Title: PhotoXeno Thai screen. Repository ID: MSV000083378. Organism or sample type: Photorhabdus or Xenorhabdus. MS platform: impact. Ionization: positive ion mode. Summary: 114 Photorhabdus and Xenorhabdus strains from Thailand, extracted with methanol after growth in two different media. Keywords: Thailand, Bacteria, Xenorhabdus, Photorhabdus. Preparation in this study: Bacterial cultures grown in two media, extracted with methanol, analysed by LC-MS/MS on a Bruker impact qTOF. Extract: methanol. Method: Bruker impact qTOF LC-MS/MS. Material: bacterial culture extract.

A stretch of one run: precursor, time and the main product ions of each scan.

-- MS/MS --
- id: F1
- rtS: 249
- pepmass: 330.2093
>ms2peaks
110.070:4709
112.085:718
120.080:934
126.102:2966
129.101:945
134.026:4567
179.123:992
211.140:805
216.820:1440
224.133:732
226.150:9999
226.817:851
234.811:9286
235.145:3537
240.820:7836
241.154:1793
268.182:1249
275.190:895
291.158:989
295.170:718
316.209:1479
330.208:7079

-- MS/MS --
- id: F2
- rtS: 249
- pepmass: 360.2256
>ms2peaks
110.070:783
126.102:475
197.139:235
224.132:325
267.178:225
280.182:289
291.157:255
309.198:432
316.211:1152
316.712:389
330.209:9999
330.710:3593
331.211:726
338.722:1249
339.223:455
351.711:315

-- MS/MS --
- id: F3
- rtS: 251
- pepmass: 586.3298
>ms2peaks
147.076:215
242.150:315
270.145:540
426.246:206
491.796:222
533.812:240
541.826:455
542.326:225
546.818:285
547.314:333
555.823:7114
556.324:3916
556.825:1257
557.326:265
577.818:9999
578.319:5673
578.821:1893
579.321:526
586.331:2132

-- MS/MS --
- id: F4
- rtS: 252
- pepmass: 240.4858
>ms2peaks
95.059:506
110.070:9999
111.074:573
112.086:1374
115.085:593
126.102:6630
138.065:677
155.092:750
179.124:1216
183.124:1104
185.103:553
187.784:571
197.122:787
210.135:884
211.142:586
216.819:1509
217.153:665
224.133:698
226.150:6904
226.819:523
234.810:3466
235.145:1434

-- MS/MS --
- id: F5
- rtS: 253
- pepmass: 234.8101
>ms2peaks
100.039:1003
107.048:928
110.070:9999
112.086:1776
115.085:1141
120.080:4768
126.102:7167
129.102:1061
138.066:1450
166.087:1254
168.102:1578
179.123:1110
180.112:1173
183.125:1083
185.101:997
187.785:1104
210.135:1125
216.819:1391
221.126:954
224.132:1200
226.151:4150
234.810:3205

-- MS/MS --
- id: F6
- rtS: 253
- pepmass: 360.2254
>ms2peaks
110.070:679
126.102:446
224.132:276
280.183:295
291.156:248
309.198:423
316.211:1057
316.713:360
330.209:9999
330.710:3581
331.211:728
338.722:1180
339.223:477
351.711:287

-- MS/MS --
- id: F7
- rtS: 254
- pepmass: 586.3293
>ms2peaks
183.150:292
211.144:378
242.150:308
270.145:578
274.139:304
330.209:1083
330.711:384
351.713:328
358.197:1338
359.200:293
360.224:388
541.824:626
547.311:456
555.824:6367
556.324:3933
556.823:1313
557.327:535
577.818:9999
578.320:5839
578.820:2218
579.323:485
586.330:2201

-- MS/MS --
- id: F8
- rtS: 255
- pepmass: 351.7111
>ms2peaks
110.070:2917
120.079:1731
126.101:2888
129.101:2357
134.027:1377
226.151:1693
234.810:1669
240.820:961
304.704:914
316.212:1152
322.673:1095
323.201:1157
325.708:1291
326.207:1066
330.209:8988
330.711:3796
331.210:1411
340.203:9999
340.704:4260
341.202:1124
344.177:2486
347.211:2734

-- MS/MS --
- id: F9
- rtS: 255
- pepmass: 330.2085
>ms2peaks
97.027:4941
110.070:9999
126.102:6904
127.038:3115
129.102:7250
134.026:1981
145.049:3039
197.138:2561
226.151:9169
231.124:2048
234.810:7402
235.143:3383
240.820:6523
241.154:2971
260.141:2087
261.147:2409
261.188:3410
275.187:3105
282.160:2064
291.156:5703
317.728:4228
330.209:4101

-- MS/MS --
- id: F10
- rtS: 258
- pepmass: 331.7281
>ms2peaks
97.027:769
110.070:6108
126.102:2607
127.085:749
129.101:4511
156.077:1120
169.108:1168
197.139:1256
199.120:774
211.138:825
226.152:886
231.124:760
234.810:731
253.130:1380
261.148:1411
261.188:2445
275.185:1334
282.160:1507
291.156:2798
317.729:2688
318.231:1399
331.727:9999

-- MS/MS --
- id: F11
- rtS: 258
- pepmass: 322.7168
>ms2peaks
104.052:1089
107.048:1061
110.070:1761
116.070:2573
120.080:1871
126.102:2192
129.102:9999
169.133:2573
197.131:995
199.120:1016
226.155:6093
244.165:877
245.132:1362
269.173:2839
273.181:1165
275.162:886
301.165:1448
308.719:1642
309.220:873
310.720:1189
311.153:1080
322.718:1212

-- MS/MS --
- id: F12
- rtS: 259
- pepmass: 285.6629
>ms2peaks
110.070:9999
111.073:1021
126.101:7094
127.085:920
127.104:653
129.101:4841
145.085:2868
155.093:1164
169.108:1705
183.793:706
196.132:668
197.140:1584
199.117:1120
210.130:1025
211.140:779
212.155:3513
221.821:4729
222.156:1222
231.124:1705
256.215:706
261.187:3276
275.185:3208

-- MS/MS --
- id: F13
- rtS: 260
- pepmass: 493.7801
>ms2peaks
129.102:1014
136.075:555
183.150:630
211.144:536
253.130:583
331.727:9999
332.227:3845
332.730:669
352.732:672
370.733:2241
371.234:948
376.735:1001
377.187:973
385.738:4294
386.238:1600
386.736:615
394.742:2968
395.243:1404
395.732:757
474.748:545
484.775:1144
490.270:853

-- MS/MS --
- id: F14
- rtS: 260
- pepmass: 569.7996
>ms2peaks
129.102:2123
136.075:274
156.076:976
186.124:242
242.187:549
245.112:265
268.136:515
279.136:269
283.176:220
310.151:828
311.154:217
331.726:2334
332.229:652
332.730:199
371.229:460
386.880:251
418.207:330
535.263:374
541.275:222
541.529:304
559.280:555
569.800:9999

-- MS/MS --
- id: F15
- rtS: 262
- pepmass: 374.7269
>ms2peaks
110.070:2776
120.080:2254
129.101:3110
134.026:629
156.077:1063
157.099:726
199.119:770
211.139:645
260.107:992
261.188:829
275.189:651
291.156:1312
298.147:916
309.216:1133
317.729:2048
322.720:640
324.719:1501
325.219:710
331.727:9999
332.229:6547
332.732:1448
333.231:634

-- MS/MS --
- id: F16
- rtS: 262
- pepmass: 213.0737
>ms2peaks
95.059:1682
96.080:1503
98.059:8944
109.075:1265
110.070:9999
111.076:1324
114.090:5712
123.054:1562
126.041:1205
126.103:1920
127.086:1324
137.044:1175
138.127:6069
139.130:2053
140.049:1741
153.065:2663
154.073:7958
164.071:1949
167.063:1428
183.148:3899
195.091:5165
211.144:6635

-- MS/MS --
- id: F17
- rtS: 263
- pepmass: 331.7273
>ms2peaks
110.070:2783
126.102:1215
129.101:3061
155.094:293
169.109:507
197.140:761
199.119:284
210.129:285
211.138:410
231.124:451
261.187:1564
274.693:259
275.185:1042
291.156:1910
292.159:306
308.183:291
309.216:525
317.729:3010
318.231:1044
322.721:494
323.216:583
331.727:9999

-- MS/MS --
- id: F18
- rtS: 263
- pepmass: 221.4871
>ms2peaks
110.070:9999
111.073:1123
123.054:700
124.086:614
125.070:447
126.102:6991
127.086:435
127.104:532
129.102:3874
144.112:503
155.093:657
166.061:568
169.109:1583
176.119:920
188.150:447
189.135:435
190.127:518
196.132:758
197.140:1084
199.119:882
210.129:1434
212.155:1009

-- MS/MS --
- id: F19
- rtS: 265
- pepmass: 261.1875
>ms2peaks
95.058:1272
96.080:1305
105.032:2888
109.074:1361
110.070:9999
120.080:1549
126.102:5995
129.102:3484
131.048:1338
148.039:1504
169.110:1582
180.112:4458
186.111:1327
189.135:1316
197.137:1217
199.119:2179
207.149:4004
211.140:1194
217.075:2179
245.130:1637
259.143:1604
261.190:1604

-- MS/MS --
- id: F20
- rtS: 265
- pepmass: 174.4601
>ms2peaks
97.993:345
98.060:212
101.002:1044
103.053:297
106.999:463
113.094:354
116.003:954
117.069:543
118.064:1661
125.011:222
128.060:326
128.106:212
129.068:529
130.064:9999
131.068:387
134.956:661
143.025:208
157.067:557
158.060:1345

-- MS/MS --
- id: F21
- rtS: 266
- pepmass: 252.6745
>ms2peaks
105.032:1031
107.047:1306
109.076:1100
110.070:9999
111.074:905
112.085:813
120.079:1077
126.101:5795
129.102:1959
134.027:962
134.956:1706
154.062:1695
156.077:1180
169.107:939
178.106:825
182.093:825
193.135:1787
194.081:893
212.151:1008
235.143:848
236.139:1981
251.174:1775

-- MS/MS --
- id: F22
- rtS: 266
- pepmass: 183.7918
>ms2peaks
97.968:9999
100.931:2210
101.939:2106
102.997:1737
113.963:2790
114.971:2553
114.984:1500
118.941:2973
123.990:2315
125.058:6869
128.938:2026
137.058:1578
140.014:2026
140.994:1605
141.957:2578
145.930:2737
153.055:3606
154.060:4211
163.941:1605
168.011:4472
170.057:6025
181.087:2131

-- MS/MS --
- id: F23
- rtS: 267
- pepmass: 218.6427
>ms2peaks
95.059:742
110.070:9999
111.073:857
122.071:468
123.054:659
124.086:510
125.070:360
126.101:4255
127.086:340
127.104:378
129.101:2450
144.113:344
154.098:373
155.094:441
166.061:279
169.108:1180
176.118:851
178.005:281
196.132:460
197.140:568
199.119:763
210.129:502

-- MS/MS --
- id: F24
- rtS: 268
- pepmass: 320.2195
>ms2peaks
101.070:785
104.051:1517
110.070:831
126.102:3064
129.101:7070
138.066:1100
199.118:970
210.148:876
224.145:1119
246.140:3442
248.174:1844
269.146:1269
276.169:1126
282.156:2544
297.708:1446
306.221:7480
306.723:2793
311.660:9979
311.706:1660
312.162:3698
312.661:1045
320.219:9999

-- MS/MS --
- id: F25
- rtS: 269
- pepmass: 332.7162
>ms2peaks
110.070:2265
126.102:2241
127.086:517
129.101:6215
137.033:557
197.139:792
204.129:472
261.186:1428
269.184:2157
275.184:1093
276.176:649
282.691:566
291.157:1597
310.208:960
317.729:2829
318.229:994
318.719:7821
319.221:3444
319.706:759
322.722:540
324.204:476
332.717:9999

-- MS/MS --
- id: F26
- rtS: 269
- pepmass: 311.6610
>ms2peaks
107.048:3938
110.071:6454
112.086:3415
120.080:7924
126.101:9999
129.101:6928
134.026:5180
136.974:4182
138.066:2680
144.079:3415
189.135:4199
199.118:1960
228.141:7450
230.823:2614
239.818:2075
243.147:2075
245.159:3823
258.158:2173
259.160:2517
300.670:4052
301.674:8529
302.176:3381

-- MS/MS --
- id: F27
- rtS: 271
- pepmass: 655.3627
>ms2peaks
110.070:1800
126.054:3518
129.099:2077
169.133:1855
183.149:3794
185.094:2632
211.143:3296
227.103:3850
261.143:2907
310.212:1911
337.218:9335
337.716:5043
338.218:2106
345.732:2854
346.160:9999
347.161:2132
358.718:3906
359.223:2575
455.252:9804
456.247:2492
459.247:2189
655.367:7948

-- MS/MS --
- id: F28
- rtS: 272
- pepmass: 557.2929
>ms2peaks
120.079:387
127.086:1114
129.101:1193
143.117:695
155.081:4687
156.083:463
171.113:746
183.147:638
240.172:720
247.130:1016
268.165:2514
269.169:425
304.152:558
323.219:381
337.216:5283
337.720:1520
339.204:343
345.728:485
358.721:688
401.203:9999
402.207:1799
403.208:460

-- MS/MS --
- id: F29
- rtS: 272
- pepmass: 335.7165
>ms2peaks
95.058:820
98.058:608
109.075:955
110.070:9999
111.075:789
112.087:1394
120.080:1828
123.054:624
126.102:4668
127.050:662
127.086:897
129.101:3527
169.109:739
194.165:585
199.119:955
230.823:1952
231.157:1251
239.816:747
245.159:1394
253.166:685
291.156:1286
294.168:659

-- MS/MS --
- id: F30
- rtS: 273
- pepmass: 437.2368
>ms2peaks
110.071:6210
120.080:3061
126.101:3095
129.102:3806
137.045:5683
164.106:3891
196.134:1692
230.138:7563
244.100:1844
330.210:2470
337.215:9999
337.720:4721
357.181:9203
358.221:3029
366.736:2335
367.235:1911
381.237:1946
403.229:1894
405.201:2842
426.720:3960
427.226:2335
437.236:2690

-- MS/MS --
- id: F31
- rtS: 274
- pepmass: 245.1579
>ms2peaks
110.070:9999
112.086:1439
126.102:7197
138.066:666
155.093:847
183.796:1614
185.103:626
190.132:972
193.128:947
201.787:589
203.122:713
204.129:665
210.135:1025
211.141:590
215.815:629
221.825:702
224.132:832
230.150:818
230.822:8212
231.157:3210
239.816:1861
245.157:1176

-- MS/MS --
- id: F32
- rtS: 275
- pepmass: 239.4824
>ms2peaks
95.059:607
105.068:2524
110.070:9999
112.087:1291
115.085:567
120.081:1805
122.095:1304
126.102:7109
137.023:858
138.065:1274
144.112:696
180.111:672
192.103:704
197.139:834
203.120:660
210.136:1028
211.143:931
217.154:668
224.133:1109
226.151:1606
230.822:4663
234.810:550

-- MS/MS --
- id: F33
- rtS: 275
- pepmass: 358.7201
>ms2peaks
98.059:300
110.070:340
126.101:746
134.026:381
138.065:820
245.157:544
262.177:595
269.167:336
282.156:804
304.698:618
305.200:360
311.711:759
325.217:352
330.209:994
330.711:388
333.214:537
337.217:1251
337.718:443
338.699:435
347.212:9999
347.713:6122
348.215:1041

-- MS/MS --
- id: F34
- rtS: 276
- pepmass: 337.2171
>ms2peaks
104.052:1372
110.070:2959
112.086:1059
120.080:1510
126.102:3628
129.102:3095
134.027:1211
156.077:1163
174.128:936
199.119:969
230.152:940
230.823:5297
231.157:2702
239.815:1567
245.158:9999
261.148:2450
275.190:1111
282.160:2553
311.707:1025
323.724:1301
333.706:3452
337.218:3437

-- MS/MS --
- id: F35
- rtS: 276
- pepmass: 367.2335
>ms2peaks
110.070:617
126.102:455
134.026:259
197.139:201
224.132:260
267.180:232
280.183:284
291.156:210
316.206:361
323.219:1009
323.721:336
324.210:523
324.712:237
337.217:9999
337.718:3657
338.218:784
345.730:1191
346.231:464
358.717:292
359.709:1532
360.211:673

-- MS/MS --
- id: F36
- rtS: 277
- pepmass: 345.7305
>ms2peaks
110.071:1573
126.101:2678
129.100:1307
134.026:2690
136.073:1283
138.066:1468
229.154:2824
230.822:907
245.158:1715
270.175:1258
291.191:1135
303.196:851
311.712:6904
312.211:2042
312.714:1005
319.707:1098
333.706:9999
334.207:4004
334.708:1462
337.215:1203
343.167:1185
345.733:925

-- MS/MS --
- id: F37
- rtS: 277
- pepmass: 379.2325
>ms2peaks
110.070:1832
120.080:1373
126.102:2390
129.102:2546
132.101:2707
134.026:1324
150.058:1427
241.128:1700
258.156:1427
326.689:2112
337.216:1344
340.686:9999
341.187:2863
341.692:1710
345.710:1437
358.703:4458
359.202:1980
367.707:2844
368.209:1793
370.229:3425
371.237:1432
374.714:3210

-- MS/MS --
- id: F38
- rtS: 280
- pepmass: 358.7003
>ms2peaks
104.981:704
110.070:1146
116.069:697
120.081:867
126.101:735
129.101:1714
131.049:1763
134.026:2439
138.066:854
150.091:1247
168.014:1174
195.113:1916
316.210:861
330.209:4340
330.711:1714
333.714:648
347.212:9999
347.711:5859
348.211:958
348.704:1802
349.203:787
354.201:843

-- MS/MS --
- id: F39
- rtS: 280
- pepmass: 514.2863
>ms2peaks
125.070:685
167.082:980
171.075:861
183.148:1844
185.092:6508
189.123:995
196.060:1083
199.180:781
211.143:1542
213.087:9071
214.090:692
227.177:623
229.119:1764
229.155:830
298.176:708
308.159:658
326.172:9999
327.174:1492
328.186:2680
399.260:631
439.255:2273
514.290:929

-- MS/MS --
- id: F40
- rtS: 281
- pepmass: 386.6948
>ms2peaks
105.033:940
120.080:1080
129.101:2023
132.065:9999
133.067:715
134.026:963
136.974:2361
169.135:715
201.123:1177
214.989:959
226.155:912
230.960:722
248.971:870
257.117:2529
260.104:893
323.196:1600
366.699:1557
381.723:5424
382.202:1782
382.221:1988
382.709:1305
383.206:695

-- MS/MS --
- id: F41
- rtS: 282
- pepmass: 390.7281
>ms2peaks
105.033:3056
120.079:1000
129.101:1841
132.065:9999
136.974:1149
229.086:3278
247.111:1229
257.118:1886
271.132:2575
324.719:5302
325.220:2549
334.708:1087
335.175:1413
356.187:1090
364.699:3405
365.200:1170
366.699:1063
381.724:2834
382.204:3122
382.705:1368
386.695:3051
387.194:1111

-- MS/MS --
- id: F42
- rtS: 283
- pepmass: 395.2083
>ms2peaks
105.032:1852
129.102:1205
229.086:4013
230.089:720
239.107:1116
254.130:1467
271.133:2654
299.181:871
324.719:2810
325.219:937
328.210:731
335.174:716
348.702:986
356.186:873
364.701:2658
365.201:1150
374.688:9999
375.191:2529
377.688:1017
386.693:2605
388.664:1162
390.701:1632

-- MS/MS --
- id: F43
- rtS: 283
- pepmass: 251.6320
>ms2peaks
104.051:1009
105.069:1555
110.071:2595
115.054:1411
120.079:927
126.100:1452
133.076:2245
145.073:1133
147.091:9638
161.107:9999
162.110:917
165.102:1504
175.086:1669
178.079:1030
189.103:1040
193.097:1164
207.112:4768
217.098:1400
221.097:1360
235.108:8588
239.106:4016
240.109:1669

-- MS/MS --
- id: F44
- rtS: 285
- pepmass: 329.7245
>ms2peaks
110.070:4907
120.080:2727
126.102:4304
129.101:9999
156.076:2990
189.134:2012
199.120:3579
214.087:5888
258.123:2529
266.191:1748
268.176:1526
286.688:3557
300.687:5126
301.166:4101
307.212:1860
315.726:6152
316.228:1743
317.713:1987
320.176:1677
322.681:5551
323.184:2235
329.724:5864

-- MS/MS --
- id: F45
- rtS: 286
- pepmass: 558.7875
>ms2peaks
120.080:1216
133.084:368
155.079:266
175.118:340
213.159:271
217.133:674
228.135:523
245.129:355
261.145:269
270.182:807
273.179:361
300.195:321
327.202:577
383.265:291
385.136:272
440.287:439
484.318:305
485.253:4655
485.755:1965
486.258:583
543.302:899
558.789:9999

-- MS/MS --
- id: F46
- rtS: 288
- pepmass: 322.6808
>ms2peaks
99.089:1157
107.048:1293
110.070:9999
120.081:1522
121.082:1182
123.053:833
126.102:4760
127.086:1207
129.101:1998
130.064:1344
130.085:995
136.074:901
137.045:1003
138.065:842
152.947:1734
156.077:842
169.108:876
169.131:1811
209.124:936
219.127:1003
245.130:901
291.156:1385

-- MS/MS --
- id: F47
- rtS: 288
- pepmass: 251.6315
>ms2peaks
103.053:1110
105.068:1167
110.070:2058
115.053:2125
120.079:2614
121.027:2069
128.062:806
129.069:1426
133.065:1094
135.043:558
135.091:609
148.050:761
149.107:474
178.077:4160
179.082:558
179.116:474
191.085:479
192.092:541
202.079:1770
221.096:2824
239.106:9999
240.111:2306

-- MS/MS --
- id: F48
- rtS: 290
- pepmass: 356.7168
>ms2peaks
110.071:4897
117.068:2824
120.079:3608
126.102:4060
129.101:9999
134.026:6655
157.064:3552
169.108:1592
182.118:1893
185.094:1728
211.139:1673
232.100:4211
302.162:1673
316.210:1550
324.721:1893
326.710:2318
330.209:8969
330.710:4006
338.719:3650
346.731:1522
348.703:2085
352.204:1865

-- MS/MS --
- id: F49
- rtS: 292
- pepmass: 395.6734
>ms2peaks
105.033:1947
110.070:1964
120.079:4265
126.101:2795
129.102:3947
130.048:2088
134.027:4707
137.045:9999
229.086:3769
239.109:3415
240.115:2318
247.113:3840
254.129:3698
324.720:2478
329.711:2478
330.212:2583
364.719:4018
365.218:2866
373.726:3681
377.718:2159
386.728:3698
393.229:3806

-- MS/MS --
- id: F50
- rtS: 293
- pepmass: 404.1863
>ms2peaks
104.052:570
114.102:613
129.101:806
163.108:696
186.111:631
214.118:1667
229.087:596
239.107:6332
240.111:848
247.116:1827
254.130:9999
255.133:1853
260.106:3625
271.133:605
324.717:1107
356.716:1450
357.218:754
373.677:986
384.223:657
392.238:997
395.674:3591
396.174:1806

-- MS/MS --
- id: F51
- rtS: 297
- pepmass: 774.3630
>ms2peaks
102.054:637
183.149:2553
187.071:645
199.106:1144
211.144:3054
227.104:2624
261.088:945
279.101:933
284.125:3195
286.141:1131
340.186:1971
355.199:1882
383.194:2403
397.210:2500
398.209:663
468.281:1680
496.276:2663
497.283:804
512.234:906
625.316:1471
661.285:1776
774.368:9999

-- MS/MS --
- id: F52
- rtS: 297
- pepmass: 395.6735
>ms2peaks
105.032:5488
123.043:2590
129.102:1285
134.028:1633
137.045:6244
165.092:978
179.068:1095
229.085:9999
230.089:1382
259.061:1827
271.133:6376
299.179:1160
301.071:1399
319.082:1394
324.719:1241
328.209:1556
353.703:2195
364.700:5483
365.202:2053
374.712:1111
386.694:2243
387.195:1326

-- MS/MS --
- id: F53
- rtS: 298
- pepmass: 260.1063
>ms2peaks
104.052:4113
105.032:9999
105.069:2043
107.048:1308
109.074:1252
110.070:3012
123.043:3315
126.102:6235
133.031:1620
134.955:1243
138.066:2221
150.058:2477
151.037:1120
183.092:1262
186.111:3371
189.134:4443
199.118:4716
209.118:3879
218.081:1196
229.086:1620
230.128:1600
252.132:2514

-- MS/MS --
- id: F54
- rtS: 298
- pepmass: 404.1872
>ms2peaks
129.101:1183
130.064:1149
134.026:892
152.054:1149
163.108:986
214.118:1291
229.087:996
239.107:5893
240.112:1327
242.094:1301
247.115:2263
254.130:9999
255.135:1859
260.106:4604
324.719:1045
365.710:937
373.680:1114
381.724:1070
394.778:1084
395.282:1036
395.674:4362
396.180:1878

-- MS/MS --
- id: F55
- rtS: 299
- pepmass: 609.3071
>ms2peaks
110.070:351
120.079:388
122.026:461
126.054:346
129.069:822
129.100:440
143.116:325
151.037:361
175.076:450
183.151:325
188.092:450
213.087:571
213.120:293
215.139:330
217.127:314
227.101:341
259.059:314
314.115:341
365.080:309
605.273:456
606.281:518
609.309:9999

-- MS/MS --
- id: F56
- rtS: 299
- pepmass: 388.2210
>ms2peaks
102.053:1996
105.032:9267
110.071:1990
120.080:6884
126.102:2220
129.101:5444
130.063:1833
132.066:6118
134.956:1452
136.974:9999
137.044:3015
149.022:1466
151.075:2409
154.984:1460
159.091:5288
165.055:1664
170.060:3176
178.947:1439
214.988:1548
239.105:1357
245.114:1731
257.118:4216

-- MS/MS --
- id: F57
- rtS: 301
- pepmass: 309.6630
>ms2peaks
104.052:1799
105.032:1799
107.047:2763
110.071:6401
116.070:1799
120.080:4082
126.101:4824
129.102:2134
131.048:6884
132.079:2096
136.973:9999
154.986:3303
162.983:2597
193.094:2412
200.034:1651
205.042:2356
225.004:2932
252.129:2301
267.146:2263
287.003:1614
295.151:1892
307.169:1763

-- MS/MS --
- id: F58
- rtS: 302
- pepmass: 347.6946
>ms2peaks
110.071:5053
116.071:2885
120.080:9691
129.102:6054
130.063:3401
132.101:2861
134.026:5126
162.984:9999
166.088:2861
225.001:4406
268.994:5488
273.163:3247
285.076:7524
287.004:4973
291.153:3942
317.713:2783
318.722:2885
323.190:2834
324.719:4689
339.727:2912
340.714:3530
345.116:3479

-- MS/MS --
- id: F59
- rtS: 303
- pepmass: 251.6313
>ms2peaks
95.048:433
103.054:358
105.068:1175
110.071:1094
113.964:629
115.053:2009
120.079:433
126.102:612
127.054:330
128.061:2697
129.069:9999
130.072:1582
131.047:753
133.064:2956
134.070:509
155.062:471
163.035:390
178.079:748
181.044:358
202.131:368
233.124:488
239.109:856

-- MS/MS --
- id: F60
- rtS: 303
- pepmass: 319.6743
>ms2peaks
103.053:2025
106.064:2292
110.069:3454
119.085:5024
126.101:2868
130.065:5156
130.098:6186
131.048:4126
134.096:8651
144.043:5185
157.076:1516
159.091:1665
179.127:6586
186.127:1997
200.130:2956
201.066:1992
202.130:3457
214.124:1540
231.150:2225
243.147:1505
267.149:9999
288.160:2448

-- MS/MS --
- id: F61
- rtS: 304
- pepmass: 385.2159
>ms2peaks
103.052:922
105.032:8661
110.070:641
120.079:727
126.101:920
129.101:3569
131.049:4270
132.065:9999
133.068:607
134.027:1048
136.974:2749
151.075:2025
154.985:804
159.092:707
165.054:1896
166.992:699
211.110:757
239.106:922
257.117:4499
258.121:627
333.697:1432
347.695:1647

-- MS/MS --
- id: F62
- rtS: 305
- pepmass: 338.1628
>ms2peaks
95.085:671
101.041:4204
104.981:1240
110.069:1869
120.080:3698
126.102:2256
127.058:2433
129.101:4025
130.085:4030
137.042:708
147.112:1077
161.045:5561
163.040:1221
171.030:1669
189.040:9999
190.042:1323
191.036:1365
199.119:1771
272.113:1752
301.166:2795
335.146:1664
336.148:857

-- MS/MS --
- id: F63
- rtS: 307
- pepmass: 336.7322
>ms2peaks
99.043:6518
100.051:4174
101.042:2412
111.043:6166
120.079:2710
122.064:6586
122.095:4140
129.101:3942
130.086:3095
133.086:9999
134.026:2390
144.077:6220
155.070:3359
161.044:2807
189.040:9843
246.195:4636
272.114:4030
290.186:3535
322.734:3149
334.176:6948
335.147:9691
336.729:2873
